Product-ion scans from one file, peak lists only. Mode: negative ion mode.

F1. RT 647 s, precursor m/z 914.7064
| m/z | rel. int. |
|---|---|
| 96.970 | 100 |
| 153.954 | 56 |
| 255.835 | 63 |
| 526.381 | 96 |
| 584.750 | 81 |
| 823.834 | 68 |

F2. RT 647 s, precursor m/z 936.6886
| m/z | rel. int. |
|---|---|
| 70.933 | 71 |
| 86.961 | 74 |
| 174.210 | 85 |
| 232.149 | 88 |
| 267.001 | 86 |
| 296.027 | 77 |
| 297.828 | 100 |
| 601.500 | 91 |

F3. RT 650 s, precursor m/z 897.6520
| m/z | rel. int. |
|---|---|
| 77.967 | 6 |
| 78.959 | 31 |
| 96.970 | 100 |
| 194.947 | 10 |
| 212.883 | 9 |
| 266.308 | 6 |
| 382.014 | 7 |
| 427.659 | 7 |
| 438.289 | 9 |
| 470.565 | 7 |
| 777.650 | 9 |

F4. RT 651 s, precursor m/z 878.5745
| m/z | rel. int. |
|---|---|
| 78.959 | 5 |
| 96.970 | 6 |
| 168.043 | 7 |
| 194.948 | 6 |
| 305.248 | 100 |
| 492.350 | 6 |
| 589.024 | 4 |
| 696.202 | 5 |
| 780.598 | 29 |
| 818.691 | 8 |

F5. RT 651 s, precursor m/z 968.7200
| m/z | rel. int. |
|---|---|
| 96.970 | 20 |
| 194.947 | 33 |
| 269.155 | 21 |
| 460.818 | 32 |
| 539.841 | 21 |
| 576.805 | 100 |
| 888.005 | 24 |

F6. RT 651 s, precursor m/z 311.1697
| m/z | rel. int. |
|---|---|
| 168.989 | 1 |
| 183.012 | 3 |
| 311.169 | 100 |

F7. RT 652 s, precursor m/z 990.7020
| m/z | rel. int. |
|---|---|
| 74.990 | 64 |
| 96.969 | 72 |
| 252.856 | 66 |
| 598.782 | 100 |

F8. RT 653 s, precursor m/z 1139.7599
| m/z | rel. int. |
|---|---|
| 78.959 | 23 |
| 152.996 | 100 |
| 255.232 | 50 |
| 281.248 | 15 |
| 1097.587 | 12 |
| 1139.756 | 23 |

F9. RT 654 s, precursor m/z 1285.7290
| m/z | rel. int. |
|---|---|
| 152.996 | 39 |
| 194.946 | 4 |
| 255.233 | 7 |
| 281.249 | 22 |
| 391.229 | 4 |
| 593.227 | 14 |
| 831.461 | 18 |
| 859.050 | 5 |
| 1187.757 | 100 |

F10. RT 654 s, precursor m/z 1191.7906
| m/z | rel. int. |
|---|---|
| 152.996 | 100 |
| 281.249 | 74 |
| 417.240 | 15 |
| 435.252 | 23 |
| 699.496 | 17 |
| 1191.789 | 31 |

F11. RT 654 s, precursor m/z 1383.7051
| m/z | rel. int. |
|---|---|
| 152.996 | 42 |
| 188.971 | 6 |
| 287.015 | 7 |
| 341.796 | 6 |
| 391.227 | 8 |
| 574.100 | 7 |
| 593.226 | 9 |
| 831.458 | 13 |
| 1187.753 | 100 |

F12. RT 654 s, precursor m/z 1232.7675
| m/z | rel. int. |
|---|---|
| 96.970 | 100 |
| 174.961 | 9 |
| 200.191 | 9 |
| 225.754 | 9 |
| 239.054 | 9 |
| 278.963 | 10 |
| 734.005 | 11 |

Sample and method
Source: Homo sapiens
Mass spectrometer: Thermo Q Exactive Orbitrap
Study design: Lipidomics of LNCaP AI prostate cancer cells, with THEM6 knockout clones studied against control cells. Runs are labelled T0, T1 and T7 across three independent experiments, and in positive and negative polarity.
Method: negative polarity, reversed-phase C18
Strain: LNCaP AI
Material: LNCaP AI cells
Extract: butanol-methanol (1:1)
Run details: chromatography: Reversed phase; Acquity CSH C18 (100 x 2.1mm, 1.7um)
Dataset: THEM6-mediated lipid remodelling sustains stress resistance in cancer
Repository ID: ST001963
